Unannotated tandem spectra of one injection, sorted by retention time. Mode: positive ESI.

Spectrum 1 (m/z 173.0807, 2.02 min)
mz <- c(117.012, 145.043)
intensity <- c(29, 100)

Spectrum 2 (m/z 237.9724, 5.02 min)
mz <- c(82.065, 83.073, 111.068, 237.973)
intensity <- c(5, 29, 100, 30)

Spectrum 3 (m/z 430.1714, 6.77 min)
mz <- c(89.060, 117.055, 317.139, 335.150, 349.165, 363.145, 367.176, 377.159, 381.155, 395.169)
intensity <- c(64, 50, 63, 79, 69, 76, 59, 61, 60, 100)

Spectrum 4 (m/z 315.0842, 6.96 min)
mz <- c(107.086, 109.065, 119.086, 121.101, 133.101, 155.070, 163.075, 187.097, 297.150, 315.085)
intensity <- c(18, 18, 24, 20, 17, 20, 18, 26, 19, 100)

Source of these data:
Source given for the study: environmental samples
Acquired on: Q Exactive
Study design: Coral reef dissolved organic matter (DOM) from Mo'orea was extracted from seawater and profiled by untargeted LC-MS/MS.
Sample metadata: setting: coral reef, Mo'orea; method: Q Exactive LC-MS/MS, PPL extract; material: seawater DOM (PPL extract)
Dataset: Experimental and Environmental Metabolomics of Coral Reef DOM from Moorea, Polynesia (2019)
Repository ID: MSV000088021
